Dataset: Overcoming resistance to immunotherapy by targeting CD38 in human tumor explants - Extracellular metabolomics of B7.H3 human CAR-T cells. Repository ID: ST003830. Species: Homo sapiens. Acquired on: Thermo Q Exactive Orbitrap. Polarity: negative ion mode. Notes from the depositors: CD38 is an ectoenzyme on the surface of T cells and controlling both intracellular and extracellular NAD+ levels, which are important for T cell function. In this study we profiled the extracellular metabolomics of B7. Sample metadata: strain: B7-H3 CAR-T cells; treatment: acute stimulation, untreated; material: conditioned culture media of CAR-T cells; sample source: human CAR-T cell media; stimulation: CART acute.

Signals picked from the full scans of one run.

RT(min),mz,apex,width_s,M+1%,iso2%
11.16,469.063,9.5e5,17,21,-
11.16,468.067,3.1e5,17,-,-
11.18,379.032,2.1e6,17,-,-
11.18,543.178,1.9e6,9,26,-
11.18,143.035,1.6e6,48,-,-
11.18,328.937,1.1e6,24,-,-
11.18,161.026,3.4e5,17,-,-
11.20,157.011,1.2e6,16,-,-
11.20,145.098,9.4e5,16,-,-
11.20,217.119,5.5e5,12,-,-
11.20,306.051,3.4e5,14,-,-
11.20,72.993,3.2e5,12,-,-
11.20,256.236,2.9e5,13,-,-
11.22,415.036,3.0e6,17,16,5
11.22,307.047,1.5e6,13,-,-
11.22,456.992,1.3e6,15,22,-
11.22,279.052,1.2e6,17,16,-
11.22,309.991,4.5e5,30,-,-
11.22,105.757,4.3e5,13,-,-
11.22,773.187,3.2e5,7,-,-
11.24,437.018,1.3e6,13,18,-
11.24,350.041,7.7e5,17,-,-
11.24,458.999,4.5e5,14,-,-
11.24,135.072,4.0e5,7,-,-
11.24,152.986,3.9e5,12,-,-
11.24,135.019,3.8e5,10,-,-
11.24,135.047,3.2e5,12,-,-
11.24,208.046,3.0e5,10,-,-
11.25,351.037,2.4e6,20,-,-
11.25,228.996,1.5e6,25,10,-
11.25,75.009,1.4e6,30,-,-
11.25,135.034,1.4e6,15,-,-
11.25,423.046,1.3e6,13,-,-
11.25,326.973,8.5e5,18,-,-
11.25,135.037,7.5e5,20,-,-
11.25,378.036,5.6e5,16,-,-
11.25,135.071,4.7e5,17,-,-
11.25,380.035,3.3e5,17,-,-
11.25,207.022,3.0e5,21,-,-
11.27,289.115,6.1e5,9,-,-
11.27,363.087,3.7e5,30,-,-
11.27,117.036,2.9e5,16,-,-
11.29,338.072,1.2e6,16,12,-
11.29,239.003,1.1e6,37,-,-
11.31,178.051,1.0e6,12,-,-
11.31,156.030,9.4e5,16,-,-
11.31,363.068,7.8e5,14,-,-
11.31,306.939,5.4e5,21,-,-
11.31,392.028,5.1e5,8,-,-
11.31,176.020,4.2e5,9,-,-
11.31,380.063,3.5e5,15,-,-
11.33,95.980,1.0e6,136,-,-
11.33,201.135,8.7e5,15,-,-
11.33,390.954,8.1e5,20,-,-
11.33,346.947,7.3e5,28,-,-
11.33,273.024,6.1e5,10,-,-
11.33,231.109,6.0e5,12,-,-
11.33,291.083,5.5e5,10,-,-
11.33,220.976,5.5e5,12,-,-
11.33,321.046,3.5e5,26,-,-
11.33,123.902,3.2e5,58,-,-
11.35,310.988,1.8e6,29,11,-
11.35,166.054,5.4e5,81,-,-
11.35,363.037,5.1e5,16,-,-
11.35,313.019,3.6e5,12,-,-
11.37,348.955,3.1e5,30,-,-
11.39,387.969,3.8e5,22,-,-
11.41,335.073,3.8e5,12,-,-
11.41,221.030,3.3e5,37,-,-
11.43,259.022,2.8e6,10,8,5
11.43,113.024,2.7e6,9,-,-
11.43,388.965,1.3e6,24,-,-
11.43,247.045,3.7e5,10,-,-
11.45,135.025,8.0e5,7,-,-
11.45,267.035,3.9e5,12,-,-
11.45,179.019,3.6e5,14,-,-
11.47,184.985,3.0e6,15,4,-
11.47,428.084,2.8e6,12,14,8
11.47,432.091,3.7e5,13,-,-
11.47,245.041,3.5e5,10,-,-
11.47,417.061,2.9e5,20,-,-
11.49,201.051,1.4e6,10,10,-
11.51,204.999,8.2e5,15,-,-
11.51,293.051,5.1e5,25,-,-
11.54,260.041,2.2e6,10,11,-
11.54,341.072,6.8e5,13,14,-
11.54,275.040,6.4e5,22,-,-
11.54,275.088,5.6e5,10,-,-
11.54,213.004,4.5e5,18,-,-
11.54,379.050,3.5e5,11,-,-
11.56,368.059,3.0e6,12,12,9
11.56,219.562,2.4e6,14,23,-
11.56,454.088,1.1e6,11,-,-
11.58,335.042,2.5e6,13,12,-
11.58,334.046,6.7e5,13,-,-
11.58,316.980,4.0e5,26,-,-
11.60,257.030,8.2e5,12,-,-
11.60,559.059,3.6e5,11,-,-
11.60,206.030,2.9e5,14,-,-
11.62,245.030,1.1e6,13,10,-
11.62,335.006,9.5e5,9,10,-
11.62,365.081,8.1e5,12,-,-
11.62,289.067,3.1e5,11,-,-
11.64,113.024,2.4e6,29,-,-
11.64,300.949,1.0e6,11,12,-
11.64,178.982,9.8e5,11,-,-
11.64,302.146,9.5e5,9,13,-
11.64,222.972,5.7e5,11,-,-
11.64,246.991,3.3e5,12,-,-
11.64,299.953,3.0e5,9,-,-
11.66,201.004,3.0e6,11,8,-
11.66,149.009,2.8e6,9,4,-
11.66,235.045,7.8e5,15,12,-
11.66,96.977,7.0e5,66,-,-
11.66,201.040,3.9e5,15,-,-
11.66,230.996,3.0e5,13,-,-
11.68,139.040,8.6e5,9,-,-
11.70,263.051,1.1e6,11,-,-
11.70,194.905,5.1e5,30,-,-
11.72,219.062,7.6e5,11,-,-
11.72,258.920,4.2e5,40,-,-
11.72,246.025,3.4e5,9,-,-
11.72,309.046,3.1e5,14,-,-
11.74,146.046,1.2e6,11,7,-
11.74,265.056,5.4e5,11,-,-
11.74,135.025,2.9e5,8,-,-
11.76,172.958,2.5e6,47,-,-
11.76,232.924,6.7e5,25,-,-
11.76,286.911,4.3e5,13,-,-
11.76,190.035,3.8e5,9,-,-
11.76,317.062,2.9e5,11,-,-
11.78,308.154,4.1e5,26,14,-
11.80,208.934,1.3e6,16,-,-
11.80,154.947,6.9e5,55,-,-
11.80,210.931,5.2e5,18,-,-
11.80,305.051,4.1e5,34,-,-
11.82,390.981,1.8e6,9,13,-
11.82,187.024,6.5e5,15,-,-
11.82,233.030,5.1e5,17,-,-
11.82,389.985,4.6e5,11,-,-
11.84,312.007,1.4e6,9,-,-
11.86,244.952,3.9e5,8,-,-
11.86,236.023,3.8e5,8,-,-
11.88,166.975,1.9e6,11,4,7
11.92,262.953,6.0e5,8,-,-
11.92,340.930,3.9e5,8,15,-
11.92,345.057,3.1e5,13,17,-
11.96,305.062,1.4e6,12,11,-
11.96,308.072,5.4e5,11,23,-
11.98,287.953,3.0e6,13,-,-
11.98,366.927,1.7e6,13,18,-
11.98,617.153,1.7e6,12,19,8
11.98,289.948,1.3e6,13,20,7
11.98,263.051,1.1e6,12,10,-
11.98,219.062,7.1e5,13,-,-
11.98,348.916,6.8e5,14,-,-
11.98,138.987,5.6e5,13,-,-
11.98,211.971,4.7e5,11,-,-
11.98,365.930,4.4e5,14,-,-
11.98,192.961,2.9e5,13,-,-
12.00,200.965,2.5e6,9,5,-
12.00,209.976,2.2e6,13,-,-
12.00,110.970,1.6e6,9,-,-
12.00,148.954,1.5e6,8,-,-
12.00,290.946,1.1e6,11,8,-
12.00,132.995,9.9e5,11,-,-
12.00,298.916,9.6e5,9,-,-
12.00,269.942,9.4e5,14,-,-
12.00,128.968,5.7e5,9,16,20
12.00,186.965,5.2e5,11,-,-
12.00,202.941,3.9e5,9,-,-
12.00,424.919,3.3e5,8,-,-
12.02,113.024,1.8e6,8,-,-
12.02,312.942,7.2e5,8,-,-
12.02,204.979,3.4e5,8,-,-
12.04,228.921,3.9e5,12,-,-
12.06,314.945,4.3e5,13,17,-
12.06,88.991,4.2e5,6,-,-
12.08,208.937,7.3e5,5,-,-
12.09,194.940,4.7e5,6,-,-
12.09,271.938,3.5e5,15,-,-
12.11,293.051,7.7e5,14,12,-
12.11,217.035,6.6e5,17,-,-
12.11,272.918,5.0e5,5,-,-
12.13,293.175,2.1e6,287,-,-
12.13,252.914,1.8e6,8,-,-
12.13,336.858,1.7e6,18,-,-
12.13,391.018,5.7e5,11,-,-
12.13,204.998,3.3e5,11,-,-
12.15,111.008,2.7e6,5,-,-
12.15,96.956,6.5e5,9,-,-
12.15,96.965,3.3e5,11,-,-
12.15,434.825,2.9e5,15,-,-
12.17,280.890,3.3e5,11,-,-
12.19,176.917,1.6e6,11,-,-
12.19,195.926,1.2e6,11,-,-
12.19,268.997,1.0e6,11,10,-
12.19,97.959,1.0e6,11,-,-
12.19,218.905,9.8e5,13,-,-
12.19,314.876,7.6e5,13,-,-
